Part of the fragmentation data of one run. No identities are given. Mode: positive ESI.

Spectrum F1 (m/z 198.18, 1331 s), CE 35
+++ (over 25%)	96.8621,107.0430,121.1221,138.1172,162.9358,180.0928
++ (5 to 25%)	71.9573,94.8795,124.0868,128.1702

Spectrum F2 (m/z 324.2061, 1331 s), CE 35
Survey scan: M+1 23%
+++ (over 25%)	268.2752,269.2260
++ (5 to 25%)	270.7075,288.9579

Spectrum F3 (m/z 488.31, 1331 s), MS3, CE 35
+++ (over 25%)	174.9957,409.6089,428.0318,436.5967,470.2791,471.4543
++ (5 to 25%)	217.0804,244.3525,296.3783,452.3126

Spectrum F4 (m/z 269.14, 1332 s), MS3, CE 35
+++ (over 25%)	213.0687
++ (5 to 25%)	212.0701
+ (up to 5%)	218.7384

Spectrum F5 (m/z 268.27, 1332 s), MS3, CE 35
+++ (over 25%)	212.0004,213.1146
++ (5 to 25%)	118.0891,252.1624

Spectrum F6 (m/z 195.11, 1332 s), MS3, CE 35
+++ (over 25%)	167.1341,178.2703
++ (5 to 25%)	96.9241,97.6581,124.9395,126.1231

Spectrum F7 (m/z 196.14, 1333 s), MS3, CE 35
+++ (over 25%)	168.1435
++ (5 to 25%)	71.0641,124.9400,126.1416,167.0480
+ (up to 5%)	97.9985

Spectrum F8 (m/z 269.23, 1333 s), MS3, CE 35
+++ (over 25%)	212.0719,213.1887
++ (5 to 25%)	253.0835
+ (up to 5%)	185.2306

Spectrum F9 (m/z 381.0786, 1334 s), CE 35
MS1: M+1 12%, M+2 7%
+++ (over 25%)	213.2418,291.0535,362.9451
++ (5 to 25%)	284.2404,335.0659,372.1544

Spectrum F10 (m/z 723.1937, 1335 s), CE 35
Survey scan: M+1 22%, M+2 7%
+++ (over 25%)	499.4064,521.0489,602.2073,603.1621,690.7778
++ (5 to 25%)	633.0892

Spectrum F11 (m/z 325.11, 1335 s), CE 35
+++ (over 25%)	268.2481,269.1506
+ (up to 5%)	288.8752

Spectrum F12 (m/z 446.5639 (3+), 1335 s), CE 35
+++ (over 25%)	411.8867,425.7157,488.3773,489.2737,536.1131,601.1227
++ (5 to 25%)	244.9049,251.0801,367.2610,454.4517

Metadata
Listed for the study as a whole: food metagenome, blank sample
Mass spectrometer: LTQ-FT (Thermo Fisher Scientific)
Sample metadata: organism: food metagenome; food: Liquid milk
Data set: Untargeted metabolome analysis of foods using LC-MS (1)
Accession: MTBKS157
